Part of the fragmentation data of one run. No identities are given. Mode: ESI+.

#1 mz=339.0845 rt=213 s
164.0710 100
136.0750 48
165.0740 10
337.2067 10
124.0783 9
182.0831 8
194.0819 7
304.1905 6
107.0487 6
131.0879 6
197.1126 6
133.0599 5
137.0799 5
337.1708 5
187.1118 5
131.0542 5
143.0874 5
339.0841 5

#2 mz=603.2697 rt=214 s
415.1648 100
263.0809 51
245.0706 39
227.0596 22
416.1680 20
264.0847 5
417.1702 4
433.1747 4
281.0909 4
246.0741 3
228.0636 2

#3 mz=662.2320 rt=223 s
295.0970 100
267.1021 20
296.1003 19
313.1075 11
268.1055 4
249.0913 4
297.1030 3
253.0867 3
285.1122 3
314.1110 2

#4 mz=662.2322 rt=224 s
295.0974 100
267.1025 21
296.1005 19
313.1077 11
249.0923 4
268.1052 4
285.1134 3
253.0870 3
314.1107 2
297.1030 2

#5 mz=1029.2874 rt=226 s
387.0777 100
699.1763 96
369.0671 40
700.1814 27
388.0797 20
701.1825 9
375.0851 8
391.0774 6
370.0644 5
353.1020 5
182.0859 4
417.1855 4
892.2343 3
700.2615 3
685.1913 3
616.6407 3
544.2360 3

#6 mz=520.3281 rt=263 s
520.3271 100
402.2685 5
421.2779 5
518.3097 5
517.2893 3
225.1074 3
199.1120 3
356.2616 3
121.0972 2
349.1971 2
420.2508 2
518.2459 2
109.1024 2
137.0606 2

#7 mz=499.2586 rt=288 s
305.1279 100
287.1169 75
269.1068 42
306.1324 15
499.2581 11
288.1212 10
251.0968 9
323.1403 8
270.1106 6
257.1072 5
386.2686 4
404.2800 3
213.0867 2
239.0976 2
368.2609 2

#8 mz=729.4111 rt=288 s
499.2583 100
305.1278 49
500.2616 31
287.1185 18
306.1322 9
269.1039 9
501.2628 4
518.2679 4
323.1425 4
517.2675 3
311.1421 2

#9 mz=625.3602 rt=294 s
622.0297 100
623.0327 23
540.0042 12
477.9887 5
558.0192 4
393.9713 3
455.9889 3
475.9937 3
331.9538 2
541.0135 2
415.9747 2
295.1094 2

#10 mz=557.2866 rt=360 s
524.7797 100
525.2824 69
525.7773 21
237.1137 12
510.7741 10
555.3532 10
555.3190 8
363.1950 8
267.1221 8
295.1165 8
195.0989 8
412.7230 8
123.0408 7
383.1908 6
557.2874 6
211.1351 6
153.0586 5
405.7131 5

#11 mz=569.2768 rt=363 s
569.2759 100
509.2504 8
510.2646 6
121.1027 6
567.3575 6
181.0824 5
237.1085 5
353.2018 5
191.0696 4
541.2841 4
551.2614 4
223.0931 3
454.2267 3
508.2542 3
123.0449 3
293.2108 3
197.0784 3
305.1378 3

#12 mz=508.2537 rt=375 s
476.2534 100
476.7548 66
477.2588 26
462.2605 15
462.7586 12
508.2534 8
364.1950 8
455.2344 7
433.7318 7
388.7289 6
467.2414 6
448.2226 6
405.7182 6
391.6997 5
406.2173 5
413.1805 5
378.1902 5
121.1003 5

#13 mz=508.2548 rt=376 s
476.2576 100
476.7573 39
462.2662 18
477.2650 12
419.7134 9
364.6931 6
421.2487 6
251.1307 6
448.2247 6
448.7224 6
120.0828 6
420.7407 5
388.7279 5
143.0867 5
405.6992 5
432.2298 5
391.6973 5
333.1826 5

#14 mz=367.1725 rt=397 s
365.2688 100
337.0689 29
347.2577 22
237.1108 13
165.0890 11
194.1337 6
348.2674 6
352.0931 5
107.0861 5
177.0901 5
123.0818 5
313.0735 4
152.0853 4
324.0693 4

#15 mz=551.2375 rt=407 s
551.2307 100
492.2210 5
479.2482 4
491.2038 4
523.2507 4
549.3555 4
524.2386 4
507.2450 4
521.2631 4
522.2549 3
495.3445 3
109.1006 3
447.2314 3
493.2506 3
508.2480 3
517.3224 3
525.2352 3
123.0401 3

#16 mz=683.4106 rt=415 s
683.4100 100
385.1805 3
680.3999 3
195.1028 2
681.3892 2
133.0856 2
237.1116 2
681.4341 2
407.2057 2
191.1077 2
680.3677 2
529.2849 2
123.0406 2
89.0601 1
248.2074 1
337.1592 1
681.3088 1
291.2301 1

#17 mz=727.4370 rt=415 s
727.4352 100
291.2343 3
397.1763 3
363.1819 3
725.4543 3
725.5294 3
155.1000 2
671.3843 2
144.0787 2
237.1085 2
353.2042 2
133.0868 2
157.1005 2
253.1032 2
421.1890 2
177.0904 2
367.2036 2
661.4070 2

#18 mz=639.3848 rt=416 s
639.3831 100
341.2104 9
637.4451 6
137.0611 3
357.2293 3
353.2023 3
307.1495 3
283.1298 3
233.1216 2
177.1129 2
181.0827 2
451.2344 2
507.2707 2
375.2409 2
251.1254 2
237.1077 2
323.1479 2
89.0601 2

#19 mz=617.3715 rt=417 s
617.3705 100
540.0063 42
393.9699 18
477.9874 18
319.2232 17
558.0159 12
415.9672 10
455.9871 9
331.9538 9
475.9922 9
413.9778 5
269.9360 4
353.9585 4
352.9429 4
320.2289 3
291.2301 3
237.1094 3
457.9763 3

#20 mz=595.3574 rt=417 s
595.3565 100
123.0421 8
295.1546 5
133.0858 5
279.2315 4
181.0849 4
145.0995 4
247.2073 3
123.0803 3
593.3157 3
592.3110 3
351.1794 3
341.2072 3
109.0991 3
297.1227 3
320.2373 3
261.1415 3
177.0873 3

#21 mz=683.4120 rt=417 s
683.4087 100
681.4566 7
681.3926 7
345.2381 5
680.4763 5
237.1125 4
123.0439 3
193.0846 3
381.1934 3
223.0906 3
209.0817 3
177.1221 3

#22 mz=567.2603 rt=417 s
565.2448 100
567.2556 16
506.2351 4
537.2515 2

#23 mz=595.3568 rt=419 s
595.3582 100
295.1169 12
279.2379 9
267.1270 8
345.2373 8
122.0701 7
335.1910 7
135.1185 7
127.0776 7
193.0776 6
125.0969 6
177.1599 6
295.1525 6
295.1899 6
323.2552 6
349.1595 5
123.0429 5

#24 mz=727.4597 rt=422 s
727.4601 100
345.2422 3
725.5236 2
237.1108 2
253.1017 2
369.1928 2
337.1596 2
381.1832 2
319.1837 1

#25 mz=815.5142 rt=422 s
815.5144 100
517.3212 14
295.1549 6
193.0837 5
813.4137 5
397.1932 5
351.1771 4
339.1461 4
123.0449 4
541.2943 4
444.2428 4

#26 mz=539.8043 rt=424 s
539.8035 100
412.7258 13
526.3079 12
413.2274 9
295.1600 7
153.0914 7
181.0845 7
525.8026 7
476.2703 7
193.0860 6
469.2685 6
419.7281 6
395.7287 6
452.2813 5
418.2215 5
238.1105 5
237.1120 5
526.8079 5

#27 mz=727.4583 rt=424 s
727.4615 100
123.0414 6
724.5267 4
725.5344 3
337.1819 3
147.1173 3

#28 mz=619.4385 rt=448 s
540.0076 100
619.4398 83
558.0146 29
477.9895 29
475.9916 21
455.9901 18
393.9720 15
331.9559 13
413.9763 11
415.9738 11
351.9611 10
541.0117 8
289.9434 7
457.9849 6
353.9583 5
416.9561 5
395.9679 5
333.9492 4

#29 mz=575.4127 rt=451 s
575.4155 100
181.0858 4
123.0404 4
237.1054 2

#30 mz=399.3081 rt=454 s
399.3084 100
237.1090 12
107.0856 8
123.0416 7
153.0896 7
211.0929 7
231.0794 6
195.0984 5
337.2283 5

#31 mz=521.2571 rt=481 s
521.2557 100
519.2629 34
462.2454 7
463.2458 4
449.2720 3
493.2599 3
494.2601 1
209.0816 1
351.1748 1
447.2226 1
450.2708 1
434.2431 1
433.2103 1
519.3715 1
506.2343 1
492.2191 1
195.0988 1

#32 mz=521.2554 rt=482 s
521.2559 100
519.2623 15
462.2408 5
449.2712 4
493.2552 3
463.2488 2
494.2653 2
448.2336 1
478.2333 1
433.2020 1
461.2319 1
450.2729 1
434.2491 1
479.2368 1
506.2248 1
492.2206 1
420.2352 1
519.3380 1

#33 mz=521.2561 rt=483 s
521.2553 100
519.2611 20
462.2431 6
493.2569 5
449.2640 3
448.2264 2
478.2339 2
463.2487 2
450.2762 1
519.3945 1
494.2440 1
433.1963 1
492.2193 1
519.3631 1
434.2457 1
237.1041 1
235.1338 1
179.0698 1

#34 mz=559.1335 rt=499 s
559.1318 100
357.0688 9
181.0845 8
301.2147 7
237.1138 7
313.1624 5
227.0500 5
299.0659 4
235.1366 4
137.0586 4
557.2781 4
281.1362 4
369.1802 3
132.9875 3
269.1506 3
307.1542 3
191.0243 3
240.1349 3

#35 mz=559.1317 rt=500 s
559.1299 100
237.1096 13
123.0409 12
181.0823 9
195.0986 8
209.0795 7
309.1641 6
193.0833 5
179.0664 5
501.4019 4
177.0907 4
513.2546 4
301.2139 4
557.2853 4
224.0699 4
281.1032 4

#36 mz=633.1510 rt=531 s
633.1481 100
255.1233 13
137.0558 11
195.1028 11
351.1753 9
123.0422 8
357.0679 8
631.3530 8
197.0805 8
311.1425 7
631.4641 7
209.0788 7
355.0675 6
237.1106 6
295.1498 6
353.1920 6
223.0897 5
183.0631 5

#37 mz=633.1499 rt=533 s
633.1487 100
357.0695 7
123.0411 6
355.0695 5
237.1139 5
369.1854 4
195.0997 4
255.1208 3
293.1719 3
356.0717 3
226.0415 3
181.0875 3
242.8439 3
295.1508 3
209.0759 3
631.4434 2
271.1217 2
137.0555 2

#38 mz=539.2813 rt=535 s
537.3105 100
123.0426 12
195.0986 12
295.1507 12
237.1090 9
193.0837 7
184.8912 6
181.0804 6
293.1355 6
223.0945 5
291.1526 5
465.2458 4
179.1053 4
209.0792 4
393.2157 4
242.8457 4
293.1703 4
282.2781 4

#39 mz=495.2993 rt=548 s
495.2986 100
237.1084 16
123.0423 15
181.0839 15
195.0977 13
193.0859 12
209.0784 12
267.1210 12
279.1190 11
295.1528 10
493.2320 9
251.1251 9
251.0867 8
291.1569 8
235.1350 7
323.1448 7
158.9640 6
183.0640 6

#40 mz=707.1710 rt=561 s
707.1688 100
237.1104 5
123.0402 4
137.0587 3
357.0674 3
297.1349 3
355.0656 3
255.1200 3
705.3535 3
401.1881 3
363.1830 3
184.8875 2
223.0928 2
300.0631 2
356.0732 2
223.0671 2
181.0850 2
197.0816 2

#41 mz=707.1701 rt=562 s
707.1680 100
355.0666 5
137.0579 3
237.1078 3
295.1519 3
357.0709 2
311.1475 2
73.0474 2
367.1699 2
351.1748 2
211.0927 2
299.0591 2
371.1643 2
475.3341 2
193.0827 2
425.2247 2
223.0605 2
123.0407 2

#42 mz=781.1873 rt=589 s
781.1888 100
123.0409 6
355.0637 5
181.0851 4
299.0631 4
425.2181 4
381.1882 4
357.0652 3
301.0625 3
360.0329 3
197.0783 3
281.1369 3
356.0704 3
209.0747 3
300.0563 3
399.1983 2
439.2242 2
224.0661 2

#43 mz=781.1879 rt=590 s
781.1875 100
355.0713 5
211.0955 4
255.1183 4
137.0582 4
235.1331 3
223.0960 3
385.1813 3
197.0773 3
325.1588 3
383.2085 3
277.1462 3
357.0679 3
419.2002 3
249.1117 3
293.1756 3
431.0832 3
177.0882 2

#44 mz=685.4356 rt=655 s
685.4370 100
123.0425 4
237.1102 4
195.1022 3
295.1526 3
181.0848 2
369.1873 2
226.9514 2
296.1584 2
267.1171 2
311.1462 2
323.1459 2
381.1893 2
329.1594 2
179.0706 2
269.1378 2
337.1608 2
223.0969 2

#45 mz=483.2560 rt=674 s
123.0414 100
237.1096 83
295.1523 52
179.0664 40
195.0998 40
483.2552 39
181.0827 39
481.2780 38
209.0777 37
251.1242 35
223.0956 28
235.1313 27
481.2470 26
137.0556 25
309.1310 20
177.0892 19
197.0779 18
211.0932 18

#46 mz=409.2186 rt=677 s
237.1104 100
179.0671 73
409.2190 63
223.0942 54
123.0411 46
351.1760 37
195.0983 32
177.0894 27
179.1042 26
193.0812 26
407.2040 24
349.1968 21
295.1535 21
291.1595 21
209.0808 21
277.1415 19
349.1610 19
279.1555 19

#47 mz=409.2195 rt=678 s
237.1100 100
179.0681 67
409.2202 50
123.0420 41
223.0932 41
351.1776 37
179.1033 31
235.1322 28
209.0792 28
295.1478 27
407.2020 26
195.0996 24
251.1294 24
349.1992 22
177.0887 22
407.2402 20
181.0829 19
137.0573 18

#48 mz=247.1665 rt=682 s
124.0871 100
148.0848 26
107.0620 11
125.0905 8
149.0906 7
165.1133 7
83.0614 3
193.0852 2
189.1132 2
166.1176 2

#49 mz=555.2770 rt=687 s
123.0415 100
237.1095 58
195.1006 51
181.0859 50
197.0788 37
553.2958 35
251.1229 32
223.0924 30
295.1507 30
193.0857 28
179.0681 27
552.6387 27
137.0565 23
351.1787 23
209.0806 23
309.1308 20
555.2765 18
309.1728 18

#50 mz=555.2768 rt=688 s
181.0829 100
237.1093 100
123.0418 91
295.1541 55
209.0789 55
552.6326 50
223.0964 49
137.0568 49
553.2748 43
195.0996 42
197.0783 42
179.0707 41
235.1311 38
251.1253 33
193.0823 32
351.1749 31
311.1444 30
255.1208 29

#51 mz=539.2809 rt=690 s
282.2793 100
237.1087 50
123.0420 48
181.0835 39
539.2856 30
295.1503 28
195.0994 26
209.0792 25
537.2646 24
283.2845 22
235.1293 21
193.0849 18
179.0683 17
351.1787 17
267.1224 16
299.3066 15
279.1231 14
311.1464 13

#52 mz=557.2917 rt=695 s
123.0413 100
237.1114 93
181.0836 91
195.0990 76
295.1509 65
223.0955 61
197.0786 60
158.9645 56
311.1459 56
557.2905 56
226.9516 51
137.0576 42
309.1652 38
211.0942 36
267.1190 36
295.1185 30
367.1766 30
555.2819 30

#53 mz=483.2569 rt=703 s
237.1098 100
295.1511 65
123.0413 56
181.0831 49
481.2714 40
195.0990 37
483.2536 34
481.2439 33
179.0670 29
235.1298 28
251.1266 26
223.0934 26
137.0579 26
193.0839 24
238.1110 24
253.1394 20
353.1902 20
293.1330 19

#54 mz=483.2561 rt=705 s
237.1100 100
295.1515 76
195.0987 72
123.0415 56
223.0937 53
181.0829 53
209.0783 49
483.2544 48
235.1308 33
481.2708 33
179.0687 32
251.1249 32
238.1138 27
137.0578 27
309.1632 24
177.0892 23
193.0835 22
163.0724 22

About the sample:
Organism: Ceratotherium simum simum
MS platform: maXis
Study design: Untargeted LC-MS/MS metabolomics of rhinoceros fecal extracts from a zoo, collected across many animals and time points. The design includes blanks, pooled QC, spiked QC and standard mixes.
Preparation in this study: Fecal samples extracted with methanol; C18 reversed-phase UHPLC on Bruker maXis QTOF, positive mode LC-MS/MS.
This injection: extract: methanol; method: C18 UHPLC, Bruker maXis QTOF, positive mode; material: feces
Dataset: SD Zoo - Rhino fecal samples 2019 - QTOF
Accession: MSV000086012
